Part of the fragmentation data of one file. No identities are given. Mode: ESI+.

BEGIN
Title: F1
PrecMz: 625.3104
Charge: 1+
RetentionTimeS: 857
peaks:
625.318(1.00)
97.101(0.05)
390.242(0.04)
623.324(0.02)
END

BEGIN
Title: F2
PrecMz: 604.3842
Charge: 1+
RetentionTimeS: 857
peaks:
177.129(1.00)
604.387(0.48)
475.234(0.41)
177.127(0.32)
163.078(0.30)
163.076(0.29)
163.080(0.28)
178.134(0.27)
604.391(0.22)
604.379(0.22)
121.068(0.21)
263.170(0.19)
263.168(0.19)
475.238(0.18)
604.383(0.16)
263.165(0.14)
475.214(0.13)
531.296(0.13)
END

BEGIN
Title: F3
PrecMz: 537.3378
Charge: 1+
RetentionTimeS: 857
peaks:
537.341(1.00)
537.345(0.73)
537.337(0.33)
537.334(0.28)
200.102(0.04)
475.179(0.04)
216.095(0.04)
216.921(0.01)
END

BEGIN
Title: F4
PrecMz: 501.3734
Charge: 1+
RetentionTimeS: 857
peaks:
501.373(1.00)
501.380(0.87)
104.107(0.73)
102.128(0.49)
501.376(0.44)
102.127(0.30)
371.194(0.23)
400.261(0.21)
102.136(0.19)
485.357(0.19)
102.092(0.15)
486.357(0.15)
465.300(0.12)
486.353(0.11)
102.122(0.08)
END

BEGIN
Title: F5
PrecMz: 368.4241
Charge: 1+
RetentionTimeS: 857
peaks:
368.426(1.00)
368.429(0.91)
368.423(0.67)
368.411(0.14)
368.432(0.13)
368.393(0.08)
END

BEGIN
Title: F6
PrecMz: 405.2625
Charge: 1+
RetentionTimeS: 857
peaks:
405.265(1.00)
405.262(0.50)
405.259(0.23)
339.155(0.04)
344.240(0.03)
359.008(0.01)
END

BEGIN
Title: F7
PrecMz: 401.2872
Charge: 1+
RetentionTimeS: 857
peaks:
401.289(1.00)
201.080(0.15)
300.169(0.15)
299.165(0.10)
302.173(0.10)
END

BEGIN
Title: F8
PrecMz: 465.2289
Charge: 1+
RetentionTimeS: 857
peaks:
465.232(1.00)
465.235(0.16)
389.066(0.14)
463.223(0.13)
END

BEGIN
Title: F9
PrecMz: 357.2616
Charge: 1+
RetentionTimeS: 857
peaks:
357.265(1.00)
357.262(0.59)
357.259(0.22)
315.200(0.04)
255.152(0.03)
288.163(0.02)
315.197(0.02)
END

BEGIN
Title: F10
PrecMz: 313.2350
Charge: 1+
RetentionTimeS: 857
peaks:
313.236(1.00)
313.239(0.94)
109.103(0.06)
172.091(0.06)
295.027(0.06)
156.082(0.05)
181.139(0.04)
245.123(0.03)
END

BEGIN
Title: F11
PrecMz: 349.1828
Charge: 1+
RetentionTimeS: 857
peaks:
349.186(1.00)
349.183(0.49)
349.181(0.15)
127.093(0.09)
245.043(0.09)
198.959(0.09)
262.074(0.09)
196.980(0.08)
175.035(0.07)
163.004(0.07)
143.085(0.06)
245.090(0.06)
265.042(0.05)
317.124(0.05)
196.976(0.04)
180.897(0.03)
213.014(0.01)
END

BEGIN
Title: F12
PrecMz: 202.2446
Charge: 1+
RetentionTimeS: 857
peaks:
202.247(1.00)
116.144(0.66)
117.149(0.59)
END

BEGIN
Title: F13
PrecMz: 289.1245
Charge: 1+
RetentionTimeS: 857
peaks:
289.126(1.00)
289.124(0.33)
243.120(0.08)
249.115(0.05)
257.107(0.02)
END

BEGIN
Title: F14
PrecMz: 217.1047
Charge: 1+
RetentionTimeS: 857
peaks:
217.107(1.00)
217.109(0.34)
217.163(0.01)
END

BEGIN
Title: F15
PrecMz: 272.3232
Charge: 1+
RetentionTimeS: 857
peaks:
272.323(1.00)
187.228(0.11)
186.222(0.08)
187.224(0.08)
100.114(0.07)
103.132(0.04)
END

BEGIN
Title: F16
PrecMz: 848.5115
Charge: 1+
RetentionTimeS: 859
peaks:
105.072(1.00)
133.085(0.51)
848.523(0.51)
848.514(0.48)
215.132(0.44)
147.082(0.42)
683.368(0.38)
848.519(0.31)
133.089(0.29)
105.069(0.23)
846.472(0.20)
848.505(0.20)
679.437(0.18)
715.078(0.17)
832.452(0.16)
832.507(0.10)
END

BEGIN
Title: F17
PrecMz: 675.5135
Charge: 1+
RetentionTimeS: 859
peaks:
675.521(1.00)
675.517(0.91)
675.513(0.41)
109.106(0.34)
477.345(0.26)
675.505(0.23)
548.442(0.21)
605.475(0.18)
673.485(0.17)
END

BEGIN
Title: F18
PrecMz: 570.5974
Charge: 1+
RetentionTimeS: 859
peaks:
570.600(1.00)
570.592(0.84)
570.603(0.66)
570.596(0.43)
478.540(0.10)
97.102(0.10)
END

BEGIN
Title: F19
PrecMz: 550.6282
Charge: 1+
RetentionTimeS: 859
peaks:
550.631(1.00)
550.635(0.46)
550.624(0.24)
550.628(0.17)
298.345(0.04)
END

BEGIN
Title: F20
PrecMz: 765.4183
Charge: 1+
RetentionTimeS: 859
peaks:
765.422(1.00)
765.413(0.44)
765.426(0.32)
765.409(0.30)
765.417(0.25)
243.944(0.06)
587.318(0.04)
651.171(0.04)
480.146(0.04)
396.177(0.04)
427.082(0.03)
620.322(0.03)
763.364(0.03)
761.418(0.03)
763.473(0.03)
186.092(0.03)
133.085(0.03)
763.421(0.03)
END

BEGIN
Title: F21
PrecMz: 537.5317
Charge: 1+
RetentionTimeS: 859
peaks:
537.539(1.00)
537.531(0.64)
299.307(0.27)
282.286(0.24)
300.292(0.14)
300.311(0.14)
477.431(0.11)
535.551(0.10)
281.291(0.09)
END

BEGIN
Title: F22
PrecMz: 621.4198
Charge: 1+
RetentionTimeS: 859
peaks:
621.424(1.00)
621.412(0.28)
619.444(0.26)
121.068(0.12)
619.417(0.12)
233.195(0.11)
133.087(0.08)
619.405(0.08)
134.088(0.08)
604.414(0.08)
559.317(0.07)
619.311(0.06)
135.126(0.06)
235.137(0.06)
619.885(0.06)
490.278(0.05)
107.968(0.05)
603.420(0.05)
END

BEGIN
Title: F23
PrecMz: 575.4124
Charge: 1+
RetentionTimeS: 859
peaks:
575.415(1.00)
559.376(0.29)
573.446(0.29)
133.089(0.25)
441.114(0.19)
178.115(0.17)
559.388(0.17)
234.198(0.15)
193.125(0.15)
147.080(0.13)
507.154(0.13)
560.390(0.13)
559.395(0.12)
113.063(0.10)
443.324(0.09)
516.355(0.08)
425.144(0.06)
311.078(0.04)
END

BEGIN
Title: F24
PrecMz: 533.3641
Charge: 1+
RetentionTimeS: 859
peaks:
533.367(1.00)
533.370(0.36)
533.359(0.32)
533.363(0.14)
357.151(0.06)
531.361(0.05)
466.146(0.05)
206.176(0.04)
276.128(0.02)
468.168(0.02)
399.237(0.02)
399.076(0.01)
END

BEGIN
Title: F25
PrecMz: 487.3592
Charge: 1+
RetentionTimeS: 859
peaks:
487.365(1.00)
487.361(0.77)
487.358(0.20)
471.332(0.10)
451.204(0.06)
193.164(0.06)
229.106(0.06)
399.250(0.06)
472.338(0.06)
361.269(0.05)
277.222(0.05)
360.192(0.05)
471.325(0.05)
359.221(0.05)
471.322(0.04)
221.142(0.04)
351.274(0.04)
447.345(0.04)
END

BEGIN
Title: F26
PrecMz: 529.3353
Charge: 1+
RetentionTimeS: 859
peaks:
529.341(1.00)
527.405(0.20)
END

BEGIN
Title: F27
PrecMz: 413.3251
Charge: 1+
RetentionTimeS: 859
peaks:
413.328(1.00)
371.167(0.28)
366.363(0.25)
200.241(0.23)
324.261(0.21)
345.247(0.12)
END

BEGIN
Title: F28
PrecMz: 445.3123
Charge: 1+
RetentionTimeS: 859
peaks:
445.316(1.00)
445.319(0.79)
445.312(0.19)
445.309(0.14)
377.284(0.06)
417.186(0.05)
136.114(0.04)
443.367(0.03)
313.116(0.02)
399.243(0.02)
365.257(0.02)
END

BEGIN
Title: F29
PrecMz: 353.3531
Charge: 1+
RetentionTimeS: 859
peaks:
353.354(1.00)
353.357(0.52)
97.104(0.15)
249.262(0.09)
308.805(0.03)
END

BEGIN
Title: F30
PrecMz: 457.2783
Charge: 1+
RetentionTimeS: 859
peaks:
457.280(1.00)
457.276(0.87)
457.283(0.47)
457.273(0.34)
101.061(0.16)
441.273(0.14)
242.109(0.10)
245.142(0.09)
392.174(0.09)
440.351(0.04)
END

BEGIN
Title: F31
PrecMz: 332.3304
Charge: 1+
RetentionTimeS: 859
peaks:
332.333(1.00)
332.327(0.80)
332.330(0.51)
119.087(0.46)
117.071(0.17)
119.088(0.16)
240.270(0.15)
240.268(0.12)
240.275(0.09)
END

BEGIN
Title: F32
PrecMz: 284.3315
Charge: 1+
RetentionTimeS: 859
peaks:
284.334(1.00)
284.337(0.23)
END

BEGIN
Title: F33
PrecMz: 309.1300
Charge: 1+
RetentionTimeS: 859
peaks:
309.133(1.00)
309.130(0.90)
173.023(0.19)
279.090(0.17)
END

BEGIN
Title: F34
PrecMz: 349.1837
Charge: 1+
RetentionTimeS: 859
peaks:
349.186(1.00)
349.183(0.64)
349.181(0.34)
132.987(0.11)
249.072(0.10)
111.044(0.09)
175.035(0.06)
272.133(0.06)
163.001(0.06)
196.032(0.06)
236.982(0.06)
119.011(0.06)
310.056(0.06)
194.015(0.05)
126.977(0.05)
158.963(0.04)
END

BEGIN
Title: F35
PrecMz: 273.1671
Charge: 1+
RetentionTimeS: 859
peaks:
273.169(1.00)
273.172(0.83)
273.174(0.32)
273.166(0.30)
273.187(0.19)
273.164(0.15)
272.154(0.10)
273.148(0.05)
273.062(0.02)
END

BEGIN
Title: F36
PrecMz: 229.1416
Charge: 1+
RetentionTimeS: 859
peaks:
229.144(1.00)
229.142(0.19)
229.108(0.15)
229.106(0.06)
229.099(0.03)
END

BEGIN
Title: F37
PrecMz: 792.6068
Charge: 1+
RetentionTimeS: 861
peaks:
130.161(1.00)
130.163(0.39)
130.159(0.37)
128.144(0.09)
131.163(0.08)
128.146(0.08)
131.165(0.08)
792.608(0.07)
792.599(0.04)
128.140(0.03)
790.630(0.03)
197.193(0.03)
131.167(0.03)
128.148(0.03)
151.006(0.03)
128.119(0.02)
792.604(0.02)
130.127(0.02)
END

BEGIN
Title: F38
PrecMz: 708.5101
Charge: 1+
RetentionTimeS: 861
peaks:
708.513(1.00)
708.509(0.33)
663.459(0.28)
664.453(0.23)
100.115(0.20)
160.063(0.17)
663.455(0.17)
708.501(0.16)
131.163(0.13)
664.465(0.13)
664.445(0.09)
310.317(0.09)
706.588(0.09)
664.457(0.08)
664.461(0.08)
706.647(0.08)
297.293(0.08)
663.451(0.07)
END

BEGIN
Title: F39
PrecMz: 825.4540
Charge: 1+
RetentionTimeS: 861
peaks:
825.459(1.00)
825.454(0.81)
825.445(0.22)
825.450(0.22)
171.066(0.20)
232.072(0.18)
105.074(0.12)
778.290(0.10)
823.485(0.06)
406.950(0.06)
823.472(0.06)
END

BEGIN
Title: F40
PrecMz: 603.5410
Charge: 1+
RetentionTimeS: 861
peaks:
603.540(1.00)
603.548(0.74)
311.298(0.23)
561.307(0.16)
572.122(0.16)
416.386(0.08)
END

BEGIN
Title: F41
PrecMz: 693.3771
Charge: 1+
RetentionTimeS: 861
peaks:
693.381(1.00)
693.377(0.86)
693.368(0.30)
111.044(0.27)
693.385(0.26)
211.095(0.16)
111.043(0.15)
691.439(0.15)
111.046(0.12)
200.107(0.11)
171.062(0.11)
155.070(0.11)
293.141(0.10)
691.410(0.09)
437.183(0.08)
567.275(0.07)
625.702(0.06)
491.143(0.05)
END

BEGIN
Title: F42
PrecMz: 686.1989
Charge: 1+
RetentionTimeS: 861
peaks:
684.199(1.00)
684.207(0.87)
149.051(0.62)
686.201(0.62)
430.088(0.59)
686.209(0.50)
147.065(0.41)
147.092(0.39)
429.093(0.38)
147.069(0.36)
432.096(0.33)
686.205(0.32)
355.064(0.32)
686.196(0.30)
359.029(0.28)
684.203(0.28)
357.079(0.27)
431.098(0.26)
END

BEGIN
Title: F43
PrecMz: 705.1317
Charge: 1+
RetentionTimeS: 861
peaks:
705.135(1.00)
686.110(0.12)
657.740(0.11)
395.096(0.10)
393.132(0.09)
703.056(0.07)
END

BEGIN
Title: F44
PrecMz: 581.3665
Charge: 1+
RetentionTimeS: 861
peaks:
581.370(1.00)
581.363(0.92)
127.036(0.11)
260.113(0.11)
142.061(0.09)
455.130(0.08)
579.372(0.06)
455.248(0.06)
579.410(0.06)
344.070(0.05)
111.044(0.05)
567.335(0.03)
514.102(0.03)
171.871(0.01)
578.372(0.01)
END

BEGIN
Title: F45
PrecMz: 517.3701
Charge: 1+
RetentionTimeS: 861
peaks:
517.372(1.00)
118.124(0.29)
142.064(0.11)
421.243(0.09)
389.231(0.09)
451.207(0.07)
457.334(0.07)
191.031(0.07)
187.064(0.07)
316.157(0.07)
456.128(0.07)
383.188(0.05)
435.180(0.03)
END

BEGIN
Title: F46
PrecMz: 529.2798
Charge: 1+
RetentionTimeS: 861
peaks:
529.280(1.00)
529.287(0.65)
527.398(0.56)
529.283(0.42)
129.106(0.30)
529.272(0.29)
210.114(0.22)
471.161(0.19)
461.208(0.18)
527.271(0.08)
END

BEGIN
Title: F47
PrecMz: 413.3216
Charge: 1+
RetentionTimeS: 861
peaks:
413.325(1.00)
371.167(0.39)
206.122(0.18)
133.089(0.17)
371.164(0.13)
276.165(0.13)
END

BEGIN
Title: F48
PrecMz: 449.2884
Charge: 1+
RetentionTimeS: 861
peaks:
449.293(1.00)
449.289(0.92)
449.286(0.46)
449.283(0.20)
98.036(0.14)
125.102(0.08)
418.184(0.08)
192.114(0.08)
97.026(0.08)
127.037(0.07)
145.126(0.06)
201.053(0.05)
186.088(0.05)
417.176(0.05)
154.021(0.05)
417.186(0.04)
365.139(0.03)
417.189(0.01)
END

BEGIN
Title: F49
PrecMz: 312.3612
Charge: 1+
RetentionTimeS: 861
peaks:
312.367(1.00)
312.364(0.84)
312.370(0.19)
312.361(0.18)
312.381(0.13)
END

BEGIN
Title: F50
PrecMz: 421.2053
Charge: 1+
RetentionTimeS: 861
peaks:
421.204(1.00)
421.211(0.98)
254.017(0.16)
284.089(0.16)
351.962(0.14)
337.007(0.13)
217.084(0.12)
361.068(0.09)
END

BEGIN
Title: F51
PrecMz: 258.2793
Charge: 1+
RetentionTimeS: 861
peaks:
240.275(1.00)
END

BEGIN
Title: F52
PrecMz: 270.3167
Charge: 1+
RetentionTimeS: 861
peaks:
270.319(1.00)
270.317(0.46)
186.224(0.02)
186.226(0.01)
END

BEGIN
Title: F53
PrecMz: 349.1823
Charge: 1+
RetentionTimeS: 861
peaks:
349.186(1.00)
349.183(0.24)
349.181(0.20)
195.022(0.10)
172.985(0.09)
142.062(0.07)
200.977(0.06)
281.962(0.06)
281.002(0.06)
267.776(0.02)
END

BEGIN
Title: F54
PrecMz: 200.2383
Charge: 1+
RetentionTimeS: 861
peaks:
200.241(1.00)
200.238(0.59)
116.146(0.09)
116.144(0.06)
117.149(0.01)
END

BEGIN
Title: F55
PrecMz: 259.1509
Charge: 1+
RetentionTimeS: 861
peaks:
238.078(1.00)
END

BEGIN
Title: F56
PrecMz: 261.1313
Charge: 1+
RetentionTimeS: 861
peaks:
261.133(1.00)
96.961(0.09)
END

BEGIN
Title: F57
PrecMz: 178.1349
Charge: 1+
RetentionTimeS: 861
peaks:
178.136(1.00)
178.134(0.38)
178.138(0.29)
135.094(0.19)
108.083(0.16)
106.064(0.13)
133.058(0.12)
117.059(0.11)
108.077(0.09)
108.082(0.09)
159.095(0.08)
121.092(0.08)
96.004(0.07)
137.108(0.07)
122.075(0.06)
150.114(0.06)
134.086(0.04)
159.109(0.04)
END

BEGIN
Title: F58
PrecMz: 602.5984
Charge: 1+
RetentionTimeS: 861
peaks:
602.601(1.00)
602.593(0.36)
602.597(0.30)
600.586(0.29)
311.298(0.23)
98.106(0.12)
283.261(0.12)
600.570(0.12)
283.266(0.10)
297.282(0.09)
585.558(0.08)
586.552(0.06)
600.620(0.05)
END

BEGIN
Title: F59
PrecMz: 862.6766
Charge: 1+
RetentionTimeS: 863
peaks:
200.241(1.00)
200.243(0.60)
200.238(0.35)
200.236(0.34)
127.087(0.16)
200.232(0.15)
862.682(0.14)
201.248(0.13)
201.242(0.11)
828.508(0.10)
860.650(0.10)
208.986(0.10)
862.672(0.10)
793.600(0.09)
792.612(0.07)
860.636(0.07)
99.077(0.05)
792.697(0.04)
END

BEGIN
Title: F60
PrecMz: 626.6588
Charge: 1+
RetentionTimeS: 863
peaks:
626.663(1.00)
626.860(0.03)
END

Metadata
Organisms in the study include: Penicillium atramentosum, Vibrio cholerae O1 biovar El Tor
Acquired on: timsTOF fleX
Preparation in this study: LC-TIMS-MS/MS and MALDI-TIMS-qTOF imaging on a timsTOF fleX; samples at 1 mg/mL in methanol.
Method: timsTOF fleX
Dataset: TIMSCONVERT Raw Data LC-TIMS-MS/MS MALDI-TIMS-qTOF-DD MAALDI-TIMS-qTOF-IMS
Accession: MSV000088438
